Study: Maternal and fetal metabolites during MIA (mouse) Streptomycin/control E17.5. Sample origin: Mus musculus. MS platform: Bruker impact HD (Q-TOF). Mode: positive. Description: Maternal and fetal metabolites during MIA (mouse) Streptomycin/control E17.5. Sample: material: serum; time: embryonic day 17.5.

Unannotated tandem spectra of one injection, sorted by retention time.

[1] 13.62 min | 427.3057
80.9495 : 35 / 82.9425 : 25 / 90.9760 : 51 / 132.9877 : 34 / 142.9041 : 41 / 162.9818 : 28 / 169.0967 : 21 / 176.9087 : 35 / 184.8878 : 42 / 226.9567 : 110 /
242.8334 : 28 / 244.8448 : 32 / 268.8478 : 32 / 296.8675 : 41 / 300.9942 : 23 / 308.9983 : 32 / 312.9190 : 28 / 336.9464 : 55 / 356.8927 : 28 / 368.2220 : 32 /
385.1641 : 35 / 410.9889 : 30 / 419.8135 : 48 / 425.2115 : 32 / 425.2925 : 34 / 425.3175 : 39 / 427.3044 : 999

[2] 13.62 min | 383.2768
80.9476 : 140 / 90.9771 : 70 / 115.0756 : 59 / 132.9853 : 45 / 133.9753 : 36 / 135.0026 : 118 / 148.9335 : 59 / 154.9905 : 73 / 184.9895 : 73 / 185.0117 : 67 /
196.8645 : 56 / 206.8800 : 51 / 206.8954 : 76 / 216.9197 : 152 / 222.9216 : 53 / 231.0637 : 51 / 245.1160 : 45 / 256.8179 : 36 / 286.9572 : 73 / 299.8774 : 48 /
300.9984 : 36 / 314.0214 : 39 / 315.0827 : 53 / 315.1609 : 36 / 315.1809 : 59 / 317.9710 : 53 / 319.6806 : 87 / 323.2625 : 70 / 338.3418 : 84 / 341.1819 : 65 /
344.9261 : 73 / 345.0187 : 90 / 381.1867 : 95 / 383.2800 : 999

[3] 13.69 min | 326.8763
80.9386 : 148 / 90.9743 : 623 / 117.9582 : 90 / 134.0150 : 76 / 140.0477 : 94 / 152.1187 : 90 / 158.9251 : 125 / 158.9614 : 999 / 161.1065 : 139 / 200.8578 : 107 /
203.8958 : 99 / 206.8938 : 103 / 208.9122 : 90 / 208.9542 : 112 / 215.8951 : 125 / 218.9258 : 103 / 220.0637 : 112 / 235.9207 : 130 / 245.8889 : 85 / 246.8698 : 197 /
251.9069 : 125 / 256.9979 : 103 / 257.9086 : 81 / 260.9515 : 170 / 261.8946 : 430 / 264.8261 : 90 / 270.1311 : 90 / 279.8792 : 81 / 279.9085 : 309 / 281.9013 : 134 /
283.1342 : 94 / 284.9178 : 394 / 284.9505 : 139 / 288.8570 : 148 / 324.9947 : 116 / 325.1288 : 116

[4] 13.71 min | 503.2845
90.9768 : 38 / 138.9061 : 58 / 162.0496 : 49 / 162.9965 : 81 / 184.8907 : 34 / 191.9021 : 58 / 196.8943 : 33 / 198.8434 : 49 / 210.8136 : 33 / 212.9885 : 31 /
216.9243 : 186 / 220.9521 : 31 / 226.9492 : 36 / 252.8620 : 40 / 264.1062 : 40 / 296.0953 : 29 / 334.8405 : 56 / 334.8885 : 31 / 335.8969 : 29 / 335.9692 : 31 /
336.1189 : 42 / 336.9891 : 27 / 350.9793 : 54 / 364.9778 : 43 / 379.6969 : 36 / 415.2214 : 23 / 447.2028 : 23 / 454.8271 : 49 / 457.2739 : 116 / 460.1924 : 43 /
473.0195 : 54 / 501.0058 : 49 / 501.2599 : 43 / 501.3288 : 186 / 501.7596 : 47 / 503.2844 : 999

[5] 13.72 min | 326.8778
80.9485 : 81 / 90.9768 : 999 / 148.9327 : 86 / 158.9137 : 91 / 158.9643 : 918 / 160.9522 : 71 / 187.2286 : 117 / 190.9001 : 107 / 191.0569 : 71 / 193.8837 : 162 /
208.8807 : 101 / 216.9217 : 218 / 221.1583 : 86 / 221.8890 : 127 / 230.8911 : 76 / 232.8676 : 167 / 242.2831 : 101 / 245.8850 : 107 / 253.9560 : 96 / 257.1013 : 96 /
261.8622 : 107 / 261.8947 : 264 / 263.8840 : 112 / 264.8725 : 152 / 265.0114 : 107 / 267.1643 : 127 / 268.2630 : 132 / 279.9051 : 350 / 283.1546 : 193 / 283.8173 : 101 /
284.1639 : 193 / 284.8313 : 112 / 284.9092 : 183 / 285.1399 : 122 / 286.9138 : 76 / 325.3242 : 223

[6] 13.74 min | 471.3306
80.9493 : 51 / 128.9237 : 51 / 132.9893 : 53 / 134.0333 : 68 / 138.0663 : 40 / 159.1151 : 43 / 161.0212 : 62 / 216.8752 : 38 / 218.9137 : 60 / 227.9611 : 45 /
232.9031 : 79 / 270.9701 : 45 / 274.8588 : 45 / 282.9760 : 51 / 288.9832 : 55 / 289.9344 : 47 / 291.8895 : 55 / 302.9669 : 51 / 306.8953 : 60 / 311.9368 : 72 /
331.2221 : 53 / 332.8463 : 43 / 342.2132 : 38 / 344.2161 : 43 / 352.9675 : 64 / 354.8597 : 75 / 361.7861 : 60 / 382.0067 : 72 / 386.9431 : 45 / 415.0385 : 43 /
428.2647 : 38 / 435.0433 : 47 / 453.6670 : 51 / 468.3411 : 43 / 469.3192 : 96 / 471.3288 : 999

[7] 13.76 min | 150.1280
80.9487 : 435 / 82.9461 : 114 / 90.9783 : 50 / 91.0551 : 120 / 150.1298 : 999

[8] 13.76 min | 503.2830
80.9474 : 43 / 87.0454 : 71 / 96.9216 : 43 / 135.0017 : 36 / 138.9086 : 41 / 160.0506 : 49 / 172.9730 : 36 / 175.0387 : 51 / 177.0139 : 39 / 184.8917 : 83 /
188.9079 : 51 / 206.8779 : 49 / 208.8922 : 103 / 216.9208 : 205 / 217.0903 : 55 / 218.9298 : 89 / 219.0320 : 45 / 219.0926 : 55 / 242.9518 : 71 / 250.1865 : 51 /
310.8406 : 36 / 315.1543 : 73 / 320.8571 : 37 / 333.1868 : 36 / 336.9384 : 63 / 338.9874 : 57 / 353.2279 : 71 / 356.1170 : 45 / 369.8839 : 87 / 399.2430 : 138 /
454.1308 : 51 / 457.2291 : 45 / 457.2647 : 61 / 458.2882 : 55 / 474.3394 : 41 / 503.2794 : 999

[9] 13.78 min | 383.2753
79.0163 : 92 / 80.9329 : 58 / 80.9468 : 261 / 138.9098 : 96 / 192.9011 : 104 / 216.9220 : 254 / 218.9239 : 69 / 242.8519 : 104 / 254.8217 : 88 / 309.2292 : 92 /
316.9272 : 58 / 317.0427 : 85 / 347.1072 : 58 / 356.9234 : 81 / 365.2234 : 69 / 381.2497 : 81 / 381.2915 : 65 / 383.2783 : 999

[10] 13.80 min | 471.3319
80.9481 : 176 / 98.9563 : 28 / 135.0028 : 28 / 138.9791 : 35 / 148.9301 : 31 / 162.0452 : 28 / 175.0076 : 49 / 176.9937 : 32 / 178.1153 : 48 / 184.8888 : 58 /
206.8941 : 52 / 226.9523 : 54 / 229.2158 : 40 / 231.9300 : 37 / 234.9773 : 31 / 262.9045 : 37 / 284.9309 : 32 / 303.8261 : 29 / 304.8263 : 34 / 306.8170 : 31 /
311.9212 : 32 / 316.8431 : 32 / 334.8310 : 55 / 342.9817 : 43 / 343.2125 : 46 / 354.9911 : 46 / 386.2703 : 57 / 402.8316 : 80 / 419.1995 : 29 / 423.8748 : 32 /
424.7914 : 35 / 429.1899 : 34 / 468.3510 : 67 / 468.9630 : 52 / 469.1983 : 31 / 471.3302 : 999

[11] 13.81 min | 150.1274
80.9307 : 45 / 80.9472 : 167 / 91.0479 : 58 / 111.0638 : 86 / 135.0569 : 56 / 150.1262 : 999

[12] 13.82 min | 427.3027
90.9766 : 127 / 132.9868 : 44 / 135.0041 : 81 / 144.0122 : 42 / 154.9653 : 28 / 158.9682 : 105 / 176.9727 : 28 / 206.9602 : 46 / 210.9145 : 24 / 218.8706 : 42 /
225.8829 : 57 / 226.9508 : 124 / 233.9183 : 44 / 233.9533 : 46 / 236.9877 : 26 / 256.8216 : 50 / 297.0503 : 44 / 312.8367 : 70 / 322.0110 : 30 / 342.8810 : 63 /
358.0832 : 37 / 381.8053 : 20 / 383.9351 : 33 / 385.1687 : 41 / 425.0083 : 42 / 425.2835 : 31 / 427.3036 : 999

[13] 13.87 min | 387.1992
80.9502 : 118 / 82.9473 : 55 / 95.0873 : 47 / 105.0695 : 36 / 132.9866 : 45 / 134.9677 : 43 / 138.9120 : 40 / 196.8747 : 43 / 215.1389 : 47 / 216.9315 : 41 /
216.9748 : 29 / 218.9169 : 45 / 219.0578 : 24 / 224.2115 : 36 / 259.1273 : 38 / 270.9752 : 40 / 295.1826 : 35 / 304.9822 : 38 / 308.8224 : 41 / 320.1528 : 31 /
329.0331 : 54 / 363.0767 : 35 / 364.3982 : 66 / 383.3945 : 31 / 385.1582 : 29 / 385.2561 : 683 / 387.1996 : 999

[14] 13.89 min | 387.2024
80.9476 : 249 / 82.9458 : 29 / 90.9756 : 50 / 135.0030 : 29 / 136.0067 : 37 / 150.9039 : 27 / 152.0699 : 30 / 184.0740 : 29 / 197.9267 : 29 / 204.0699 : 53 /
206.8953 : 27 / 216.9215 : 96 / 218.8495 : 34 / 218.9098 : 34 / 226.9065 : 32 / 239.9787 : 43 / 251.9098 : 38 / 299.1534 : 43 / 300.9718 : 35 / 317.3837 : 27 /
327.9884 : 27 / 338.9582 : 34 / 339.0204 : 21 / 339.3468 : 45 / 340.2906 : 29 / 341.0037 : 32 / 341.0863 : 30 / 341.1949 : 77 / 342.1981 : 40 / 350.0849 : 26 /
365.1383 : 30 / 385.1492 : 29 / 385.2033 : 42 / 385.2540 : 211 / 385.2992 : 43 / 387.2012 : 999

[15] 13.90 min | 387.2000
80.9476 : 98 / 82.9453 : 41 / 90.9759 : 92 / 107.9668 : 39 / 135.0051 : 149 / 148.9821 : 41 / 175.0359 : 43 / 191.0251 : 33 / 191.9059 : 72 / 196.8622 : 51 /
201.0700 : 51 / 216.8955 : 31 / 216.9261 : 212 / 217.0445 : 37 / 218.9236 : 112 / 222.9694 : 59 / 238.1414 : 41 / 260.0116 : 59 / 262.9438 : 67 / 263.0711 : 63 /
283.1436 : 43 / 294.2043 : 43 / 295.2276 : 35 / 304.9886 : 67 / 316.8964 : 71 / 316.9356 : 33 / 320.8721 : 41 / 320.9299 : 45 / 328.9784 : 53 / 332.0292 : 39 /
341.1888 : 31 / 342.1840 : 31 / 344.9257 : 43 / 384.2809 : 47 / 385.2547 : 186 / 387.1982 : 999

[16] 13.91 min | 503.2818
80.9481 : 76 / 90.9742 : 38 / 132.9901 : 32 / 134.9986 : 35 / 158.9676 : 94 / 161.0096 : 32 / 184.8931 : 30 / 189.0266 : 37 / 191.0259 : 33 / 196.8635 : 51 /
206.8911 : 30 / 216.9225 : 76 / 218.9188 : 46 / 229.1577 : 37 / 235.0155 : 41 / 249.1550 : 46 / 252.8811 : 33 / 267.1542 : 40 / 277.2273 : 70 / 285.8178 : 45 /
309.0999 : 33 / 318.9019 : 48 / 333.8465 : 45 / 399.2513 : 38 / 411.2720 : 92 / 418.9996 : 30 / 430.6711 : 37 / 432.7472 : 46 / 432.9590 : 48 / 443.2441 : 35 /
457.2838 : 122 / 488.3457 : 43 / 499.7663 : 41 / 501.3231 : 180 / 501.3867 : 35 / 503.2810 : 999

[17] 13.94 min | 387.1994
80.9462 : 79 / 82.9477 : 41 / 87.0420 : 58 / 90.9750 : 38 / 134.9947 : 39 / 135.0415 : 34 / 150.9339 : 43 / 159.9680 : 31 / 163.9073 : 27 / 166.9223 : 64 /
175.0402 : 38 / 216.9232 : 144 / 218.8934 : 38 / 220.8414 : 24 / 236.9980 : 34 / 237.1098 : 36 / 240.1592 : 65 / 257.1234 : 36 / 260.9269 : 86 / 283.1622 : 55 /
294.3101 : 26 / 318.9713 : 27 / 320.8659 : 64 / 335.0597 : 27 / 341.0956 : 38 / 341.1992 : 118 / 342.2032 : 29 / 343.1558 : 31 / 349.2747 : 31 / 368.1412 : 33 /
385.2567 : 292 / 385.3012 : 130 / 387.2008 : 999

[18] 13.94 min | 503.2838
80.9448 : 79 / 90.9746 : 66 / 132.9838 : 97 / 135.0074 : 68 / 168.0802 : 76 / 208.8952 : 68 / 216.9215 : 134 / 240.8505 : 81 / 250.9759 : 60 / 270.8667 : 63 /
270.9811 : 60 / 279.1941 : 58 / 296.8406 : 63 / 310.8351 : 55 / 320.8668 : 60 / 333.8410 : 60 / 365.9895 : 66 / 366.9763 : 60 / 373.2509 : 73 / 379.8273 : 66 /
388.8824 : 55 / 399.2344 : 71 / 400.9970 : 73 / 415.2323 : 79 / 416.2314 : 63 / 417.4106 : 94 / 424.7282 : 55 / 441.2892 : 55 / 457.2801 : 118 / 458.2730 : 92 /
463.9402 : 63 / 482.8379 : 87 / 500.9811 : 115 / 501.3326 : 202 / 501.7597 : 102 / 503.2860 : 999

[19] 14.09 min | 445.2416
80.9481 : 66 / 82.9439 : 63 / 90.9751 : 44 / 101.0985 : 42 / 107.9671 : 36 / 140.0677 : 49 / 172.9814 : 38 / 175.0337 : 34 / 175.9594 : 57 / 190.9174 : 34 /
206.8928 : 74 / 208.8369 : 42 / 208.8914 : 114 / 213.9857 : 34 / 216.9312 : 95 / 218.9056 : 42 / 218.9241 : 38 / 226.9473 : 82 / 238.9100 : 47 / 248.9843 : 36 /
276.9514 : 49 / 310.8821 : 55 / 322.1608 : 44 / 337.9913 : 44 / 338.8269 : 59 / 341.1824 : 59 / 353.2268 : 42 / 373.8487 : 78 / 376.8940 : 38 / 399.2311 : 114 /
400.2530 : 47 / 400.7380 : 61 / 429.3829 : 38 / 442.2871 : 40 / 443.3281 : 160 / 445.2417 : 999

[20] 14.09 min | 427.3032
80.9461 : 42 / 82.9440 : 53 / 90.9773 : 151 / 95.0087 : 36 / 107.9701 : 25 / 132.9784 : 45 / 135.0054 : 59 / 156.9902 : 49 / 158.9663 : 44 / 162.9958 : 32 /
172.0149 : 42 / 190.8992 : 64 / 190.9683 : 36 / 216.9064 : 44 / 226.9484 : 79 / 258.8244 : 36 / 258.9349 : 45 / 260.9517 : 44 / 262.1354 : 38 / 262.9915 : 45 /
289.1339 : 57 / 299.9862 : 68 / 311.8380 : 36 / 338.3577 : 30 / 365.0012 : 28 / 383.3391 : 40 / 386.9962 : 44 / 399.9849 : 32 / 409.2036 : 32 / 419.2605 : 51 /
425.0214 : 61 / 425.1857 : 55 / 425.2761 : 87 / 425.3615 : 61 / 425.4627 : 30 / 427.3041 : 999

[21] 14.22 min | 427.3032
80.9499 : 202 / 90.9758 : 400 / 132.9796 : 54 / 135.0044 : 42 / 140.0672 : 56 / 158.9627 : 174 / 160.0393 : 56 / 170.9672 : 78 / 177.1148 : 54 / 184.8923 : 52 /
190.9016 : 45 / 190.9517 : 59 / 194.9922 : 63 / 226.9559 : 132 / 229.9615 : 80 / 242.8140 : 49 / 258.9728 : 40 / 290.9208 : 59 / 294.9229 : 54 / 298.9794 : 59 /
299.1145 : 68 / 299.2339 : 42 / 310.8675 : 45 / 343.0155 : 73 / 360.9586 : 42 / 362.9256 : 47 / 379.9755 : 45 / 381.3146 : 49 / 382.7368 : 35 / 386.9958 : 61 /
420.3361 : 68 / 422.8591 : 38 / 425.2006 : 63 / 425.3339 : 49 / 425.4636 : 52 / 427.3040 : 999

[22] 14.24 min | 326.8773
80.9481 : 217 / 90.9783 : 999 / 97.0991 : 161 / 132.9916 : 310 / 135.0094 : 248 / 136.0067 : 143 / 150.9243 : 174 / 158.9621 : 559 / 188.9085 : 149 / 190.9029 : 447 /
200.8556 : 161 / 208.0092 : 168 / 216.9292 : 130 / 222.1881 : 93 / 243.8873 : 143 / 253.9045 : 93 / 256.9104 : 168 / 260.8800 : 112 / 261.8915 : 261 / 262.8940 : 99 /
263.8862 : 105 / 270.9821 : 118 / 279.9035 : 534 / 280.2332 : 118 / 280.9088 : 105 / 282.9652 : 74 / 283.1408 : 267 / 302.9127 : 329 / 303.1454 : 87 / 325.2162 : 130 /
325.2748 : 155

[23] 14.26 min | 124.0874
83.0408 : 9 / 124.0874 : 999

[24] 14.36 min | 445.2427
80.9474 : 151 / 82.9454 : 54 / 90.9767 : 99 / 158.9621 : 40 / 184.8888 : 40 / 196.8635 : 45 / 206.8949 : 68 / 208.8912 : 92 / 210.8881 : 43 / 210.9293 : 47 /
216.9250 : 115 / 218.9297 : 43 / 221.8994 : 41 / 243.9201 : 36 / 248.0726 : 34 / 276.1003 : 31 / 276.8042 : 31 / 283.8376 : 31 / 299.1477 : 88 / 316.8492 : 41 /
330.7942 : 29 / 335.7664 : 74 / 345.0197 : 47 / 398.0404 : 31 / 398.9250 : 31 / 399.2535 : 83 / 400.7362 : 29 / 402.3362 : 32 / 404.2892 : 43 / 404.9612 : 36 /
419.8101 : 47 / 420.9983 : 29 / 425.1538 : 31 / 443.3089 : 165 / 443.3511 : 29 / 445.2421 : 999

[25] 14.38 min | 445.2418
80.9486 : 69 / 203.0505 : 31 / 206.8941 : 47 / 208.8733 : 34 / 208.8979 : 44 / 215.0973 : 29 / 216.9232 : 196 / 217.0543 : 32 / 217.2011 : 18 / 218.8942 : 38 /
223.0582 : 39 / 226.9445 : 48 / 250.8829 : 16 / 274.8842 : 23 / 276.9482 : 34 / 306.8741 : 37 / 307.0973 : 28 / 309.1884 : 29 / 312.8435 : 38 / 320.0819 : 37 /
328.9772 : 29 / 341.1909 : 73 / 356.2316 : 31 / 376.9354 : 32 / 380.8065 : 23 / 387.2827 : 34 / 389.1179 : 25 / 399.2440 : 171 / 409.9640 : 42 / 425.1801 : 20 /
442.3636 : 29 / 443.2709 : 39 / 443.3090 : 51 / 445.2411 : 999

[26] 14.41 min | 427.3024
82.9462 : 42 / 99.0436 : 51 / 158.9645 : 176 / 184.8758 : 65 / 185.8844 : 49 / 222.8658 : 42 / 224.7796 : 74 / 226.7998 : 35 / 226.9504 : 65 / 227.2889 : 19 /
254.9472 : 41 / 256.8271 : 90 / 256.8890 : 26 / 257.9658 : 30 / 258.8672 : 32 / 262.0975 : 44 / 288.9491 : 33 / 290.8284 : 28 / 296.9998 : 42 / 298.9784 : 19 /
303.1898 : 48 / 304.9824 : 44 / 307.9217 : 35 / 310.8307 : 26 / 313.2075 : 25 / 315.0027 : 32 / 338.3527 : 58 / 358.1675 : 30 / 358.9475 : 30 / 368.9768 : 37 /
380.8034 : 28 / 405.0136 : 21 / 411.3028 : 49 / 427.3033 : 999

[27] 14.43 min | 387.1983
80.9491 : 261 / 135.0074 : 209 / 148.9352 : 70 / 158.0256 : 93 / 173.0208 : 61 / 190.9724 : 70 / 216.9247 : 157 / 218.9211 : 168 / 238.0393 : 52 / 249.9059 : 70 /
269.0023 : 44 / 270.9647 : 41 / 271.1229 : 78 / 290.0535 : 84 / 316.9909 : 58 / 321.1484 : 70 / 341.1833 : 64 / 342.1910 : 73 / 344.9820 : 73 / 362.8780 : 38 /
368.7861 : 52 / 374.1791 : 78 / 383.3468 : 32 / 385.0736 : 46 / 385.2594 : 572 / 385.3629 : 49 / 387.2016 : 999

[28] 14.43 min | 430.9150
80.9487 : 91 / 81.0704 : 117 / 90.9757 : 298 / 117.1183 : 151 / 132.9921 : 130 / 148.9821 : 186 / 158.9561 : 95 / 166.0933 : 99 / 181.0112 : 48 / 226.9536 : 627 /
253.0353 : 91 / 260.9793 : 108 / 271.1311 : 156 / 294.9455 : 65 / 296.9016 : 104 / 298.1004 : 203 / 303.0756 : 78 / 310.8710 : 125 / 312.3055 : 117 / 317.1637 : 130 /
324.8918 : 74 / 361.0096 : 91 / 362.9261 : 99 / 381.0299 : 143 / 382.8985 : 99 / 392.8411 : 99 / 394.9671 : 69 / 428.3071 : 666 / 429.2209 : 52 / 429.2816 : 999 /
429.3423 : 108

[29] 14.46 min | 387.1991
80.9496 : 196 / 82.9465 : 109 / 90.9762 : 140 / 98.9558 : 62 / 120.9871 : 62 / 135.0061 : 131 / 175.9453 : 56 / 184.8852 : 42 / 191.0099 : 45 / 198.0626 : 73 /
216.8903 : 48 / 216.9208 : 179 / 217.1802 : 104 / 218.9165 : 151 / 220.9601 : 59 / 229.0462 : 59 / 251.0622 : 48 / 260.9649 : 39 / 270.8302 : 31 / 270.8643 : 62 /
270.9799 : 70 / 271.1180 : 39 / 278.8019 : 104 / 290.9581 : 39 / 317.8674 : 81 / 319.0273 : 39 / 329.1242 : 59 / 338.8657 : 48 / 341.1981 : 353 / 343.2112 : 34 /
344.8821 : 73 / 356.9135 : 42 / 385.1888 : 62 / 385.2585 : 658 / 385.2979 : 84 / 387.1980 : 999

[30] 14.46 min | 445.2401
80.9463 : 94 / 82.9455 : 43 / 90.9737 : 47 / 101.0615 : 49 / 135.0094 : 65 / 138.9573 : 61 / 140.0690 : 35 / 158.9631 : 65 / 206.8947 : 116 / 208.8859 : 100 /
215.0594 : 33 / 216.8719 : 55 / 216.9256 : 47 / 218.9330 : 53 / 238.9043 : 37 / 242.8343 : 41 / 243.2950 : 45 / 244.8489 : 61 / 256.8268 : 37 / 274.8850 : 67 /
299.0015 : 43 / 306.8933 : 43 / 316.8776 : 39 / 341.1980 : 41 / 343.2033 : 39 / 359.8686 : 65 / 376.9630 : 37 / 387.1878 : 47 / 397.2314 : 45 / 399.2393 : 49 /
441.9493 : 33 / 442.2450 : 33 / 442.8971 : 35 / 443.3067 : 123 / 443.3454 : 57 / 445.2444 : 999

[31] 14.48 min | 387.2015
80.9485 : 115 / 82.9445 : 49 / 133.9851 : 39 / 146.9933 : 60 / 158.9639 : 58 / 196.8649 : 41 / 216.9157 : 55 / 217.0497 : 24 / 218.9163 : 71 / 226.9586 : 32 /
234.9422 : 54 / 248.0636 : 31 / 264.0682 : 31 / 277.9084 : 31 / 295.1083 : 21 / 300.8597 : 18 / 304.9659 : 34 / 341.1894 : 102 / 342.1937 : 55 / 345.9426 : 41 /
369.1310 : 32 / 384.7629 : 29 / 385.2605 : 263 / 387.2004 : 999

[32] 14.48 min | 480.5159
80.9488 : 48 / 90.9769 : 146 / 116.1082 : 31 / 140.0676 : 41 / 142.9015 : 37 / 148.9860 : 39 / 158.9619 : 77 / 182.1884 : 32 / 184.8869 : 30 / 200.9473 : 28 /
208.8953 : 49 / 216.9250 : 111 / 226.9547 : 73 / 228.2318 : 58 / 237.0001 : 32 / 256.2328 : 37 / 256.2649 : 106 / 261.1802 : 31 / 263.9863 : 41 / 277.1125 : 32 /
308.1242 : 35 / 308.6922 : 49 / 310.8882 : 30 / 312.9951 : 30 / 337.2579 : 35 / 342.8526 : 37 / 355.2379 : 31 / 360.1499 : 41 / 367.9164 : 61 / 400.3277 : 43 /
405.8160 : 44 / 412.9147 : 37 / 443.0627 : 30 / 467.2830 : 37 / 478.4979 : 30 / 480.5154 : 999

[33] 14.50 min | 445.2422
80.9469 : 129 / 82.9442 : 118 / 86.0966 : 62 / 90.9782 : 56 / 158.9634 : 84 / 162.9963 : 99 / 165.9225 : 71 / 175.0113 : 47 / 184.9818 : 94 / 206.8951 : 86 /
208.8864 : 66 / 213.0496 : 39 / 216.9252 : 92 / 216.9731 : 64 / 218.9211 : 88 / 226.9512 : 92 / 238.9520 : 51 / 245.1234 : 47 / 287.8401 : 39 / 295.0478 : 62 /
301.0731 : 39 / 306.8933 : 49 / 333.1153 : 45 / 339.1661 : 45 / 341.0951 : 54 / 341.1972 : 49 / 386.8871 : 43 / 387.1990 : 58 / 397.8862 : 47 / 399.2417 : 169 /
426.8496 : 56 / 442.8693 : 58 / 443.2629 : 94 / 443.3047 : 71 / 443.3316 : 103 / 445.2407 : 999

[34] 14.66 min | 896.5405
86.0965 : 121 / 123.0825 : 40 / 135.0838 : 35 / 140.0692 : 50 / 146.9833 : 232 / 200.9578 : 36 / 226.9502 : 91 / 251.1091 : 60 / 282.0035 : 42 / 293.9862 : 51 /
315.0231 : 37 / 352.9157 : 39 / 441.2332 : 37 / 463.7909 : 37 / 513.2286 : 51 / 525.0521 : 41 / 550.3264 : 45 / 623.4589 : 35 / 645.4922 : 339 / 645.5677 : 35 /
646.4823 : 172 / 647.4895 : 45 / 751.7637 : 35 / 769.3866 : 57 / 769.4811 : 349 / 770.4927 : 91 / 771.4780 : 57 / 804.5694 : 41 / 824.3856 : 40 / 828.5488 : 999 /
829.5516 : 520 / 830.5639 : 110 / 831.5789 : 62 / 832.5829 : 101 / 834.5789 : 36 / 896.5397 : 632

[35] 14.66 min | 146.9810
102.1205 : 63 / 104.9579 : 116 / 118.9671 : 82 / 119.9751 : 207 / 122.9691 : 44 / 123.9375 : 63 / 123.9644 : 999 / 128.9613 : 145 / 131.9494 : 101 / 133.9623 : 44 /
134.9639 : 57 / 137.9664 : 154 / 139.9625 : 82 / 146.9783 : 729

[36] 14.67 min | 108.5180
82.9963 : 122 / 87.0072 : 222 / 88.0073 : 205 / 97.0110 : 577 / 98.0152 : 483 / 101.0120 : 183 / 105.0161 : 117 / 106.0161 : 999

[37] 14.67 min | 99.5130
80.9334 : 41 / 87.0015 : 58 / 87.9853 : 58 / 88.0048 : 393 / 89.0064 : 40 / 90.9482 : 30 / 97.0109 : 999 / 98.0066 : 154

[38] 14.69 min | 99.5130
74.9371 : 98 / 79.0005 : 61 / 86.9980 : 27 / 88.0055 : 452 / 89.0040 : 55 / 92.9490 : 95 / 96.0113 : 55 / 97.0103 : 999 / 98.0076 : 148

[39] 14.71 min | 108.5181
85.0097 : 99 / 86.0078 : 80 / 87.0043 : 785 / 87.9961 : 73 / 89.0081 : 63 / 95.0324 : 71 / 96.0101 : 999 / 97.0097 : 296 / 97.9502 : 49 / 98.0152 : 860 /
100.0112 : 129 / 104.8738 : 56 / 105.0168 : 129 / 106.0168 : 136

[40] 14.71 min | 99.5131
74.9365 : 113 / 79.0173 : 45 / 87.0053 : 221 / 88.0050 : 203 / 88.0602 : 48 / 89.0028 : 185 / 90.9482 : 71 / 96.0092 : 142 / 97.0096 : 999 / 98.0076 : 87
